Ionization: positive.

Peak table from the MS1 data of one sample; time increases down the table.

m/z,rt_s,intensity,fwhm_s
236.070,472,4.8e3,5
371.100,472,1.7e4,2
355.070,472,1.5e4,2
835.661,472,5.0e3,9
248.055,472,3.9e3,11
559.130,473,3.2e4,3
539.346,473,2.0e4,3
540.347,473,5.2e3,2
709.494,473,5.2e3,33
229.139,473,8.1e3,7
111.020,473,5.7e3,32
236.073,473,5.6e3,3
865.517,473,4.1e3,20
371.263,474,3.9e3,10
445.333,474,4.5e3,8
99.513,475,1.5e4,25
913.524,475,3.8e3,20
229.142,475,8.5e3,6
516.383,475,4.3e3,7
247.167,475,3.9e3,7
98.961,475,1.9e4,24
868.543,475,6.9e3,33
163.098,475,4.0e3,43
220.026,475,3.8e3,3
140.996,476,1.6e4,26
143.959,476,9.9e3,25
217.104,476,8.5e3,28
850.549,476,8.3e3,5
478.328,476,4.3e3,7
565.362,476,1.9e4,3
184.985,476,1.8e4,24
452.516,476,1.2e4,3
428.335,476,8.3e3,8
328.319,477,1.1e4,3
472.361,477,7.3e3,13
706.579,477,6.7e3,3
166.105,477,6.3e3,21
167.988,477,4.8e3,40
100.956,477,7.5e3,25
882.484,477,4.3e3,5
186.981,478,7.1e3,24
142.988,478,6.7e3,25
867.539,478,1.6e4,33
604.433,478,5.4e3,9
825.479,478,5.0e3,31
322.347,479,1.1e4,4
516.577,479,5.8e3,3
145.954,479,4.3e3,25
284.910,479,4.0e3,18
473.297,479,1.2e4,4
536.408,479,6.1e3,2
166.102,479,5.8e3,3
494.763,479,5.6e3,2
340.353,479,4.2e3,6
667.556,479,6.2e3,4
536.403,480,5.9e3,3
774.612,480,3.8e3,7
284.297,480,2.8e4,2
125.985,480,2.7e4,1
332.331,480,1.6e4,2
256.265,480,1.4e4,3
310.311,480,1.1e4,1
280.095,480,8.0e3,7
393.212,480,7.5e3,2
744.579,481,1.7e4,31
703.839,481,4.1e3,21
371.226,481,4.0e3,3
678.503,481,3.7e3,8
389.197,481,2.5e4,3
377.241,481,2.5e4,3
564.340,481,1.8e4,4
520.611,481,1.1e4,3
760.863,481,1.0e4,20
767.568,481,5.6e3,4
792.568,481,5.2e3,9
499.316,481,4.6e3,4
445.335,481,4.6e3,35
387.197,481,4.5e3,3
759.569,481,3.2e4,43
184.073,481,2.0e4,54
518.357,481,1.8e4,4
730.535,481,1.8e4,14
497.379,481,7.6e3,5
718.571,481,6.6e3,42
893.553,481,5.6e3,33
562.418,481,5.4e3,4
731.527,481,5.2e3,35
745.594,482,7.8e3,45
422.301,482,5.9e3,6
538.423,483,2.5e4,3
882.491,483,4.2e3,15
560.406,483,1.6e4,5
466.533,483,9.7e3,3
247.167,483,4.2e3,5
162.103,483,4.1e3,23
540.534,484,2.2e4,3
700.514,484,4.0e3,4
564.437,485,1.8e4,4
220.023,485,4.3e3,24
586.421,485,1.4e4,3
770.594,485,6.5e3,3
433.270,485,6.1e3,15
104.106,485,5.6e3,7
796.623,485,4.5e3,8
750.535,485,4.2e3,26
395.219,486,3.2e4,3
812.602,486,8.6e3,9
748.524,486,7.8e3,28
393.219,486,4.5e3,4
220.026,486,4.4e3,4
236.070,486,6.8e3,2
236.073,487,6.3e3,8
546.391,488,3.1e4,4
702.551,488,1.4e4,18
339.182,488,1.6e4,4
301.075,488,1.0e4,11
799.541,488,5.0e3,17
568.372,489,1.7e4,4
473.263,489,1.3e4,10
848.537,489,9.9e3,4
339.287,489,8.1e3,6
824.551,489,7.0e3,21
283.261,489,5.8e3,3
670.419,489,4.9e3,17
725.830,489,3.1e4,3
854.564,489,3.0e4,3
834.597,489,2.8e4,3
625.390,489,2.6e4,11
740.549,489,2.6e4,3
794.588,489,2.5e4,3
701.555,489,2.4e4,14
856.577,489,2.3e4,3
380.208,489,2.2e4,4
812.561,489,2.1e4,2
413.266,489,1.9e4,12
741.536,489,1.8e4,4
792.584,489,1.7e4,3
666.480,489,1.7e4,3
361.234,489,1.7e4,48
808.871,489,1.6e4,3
495.245,489,1.6e4,3
783.074,489,1.6e4,2
742.549,489,1.5e4,3
802.536,489,1.5e4,3
730.534,489,1.4e4,18
816.582,489,1.2e4,3
700.491,489,1.1e4,3
793.554,489,9.2e3,3
846.532,489,8.6e3,7
898.548,489,8.4e3,4
771.499,489,8.1e3,4
359.240,489,7.8e3,75
780.836,489,7.7e3,2
818.598,489,7.1e3,3
764.546,489,6.8e3,3
713.442,489,6.4e3,11
745.478,489,6.4e3,3
437.194,489,6.0e3,12
480.549,489,5.8e3,3
327.225,489,5.5e3,4
830.857,489,5.3e3,2
896.535,489,5.2e3,4
729.584,489,5.0e3,4
803.522,489,4.5e3,3
557.218,489,3.8e3,11
798.538,489,2.3e4,19
790.562,489,1.5e4,4
835.663,489,1.1e4,4
876.567,489,1.1e4,4
804.839,489,1.1e4,2
872.536,489,1.1e4,4
820.519,489,8.3e3,7
247.241,489,6.9e3,3
836.608,489,6.2e3,4
378.209,489,6.2e3,4
822.529,489,5.7e3,4
878.577,489,5.0e3,4
749.519,489,4.7e3,7
721.471,489,4.6e3,3
337.103,489,4.6e3,35
797.517,489,4.3e3,21
599.502,489,3.8e3,9
681.576,490,1.3e4,3
349.183,490,4.4e3,44
220.026,490,5.2e3,8
651.565,491,7.7e3,4
136.021,491,6.3e3,171
158.153,491,4.1e3,79
612.436,492,4.5e3,4
762.589,492,1.7e4,19
590.452,492,6.9e3,4
719.627,492,4.6e3,4
310.309,493,3.2e4,4
516.383,493,4.1e3,2
247.163,493,3.9e3,2
194.153,493,1.8e4,112
354.283,494,8.0e3,54
473.299,494,3.0e4,2
451.316,494,2.0e4,3
734.567,494,6.2e3,23
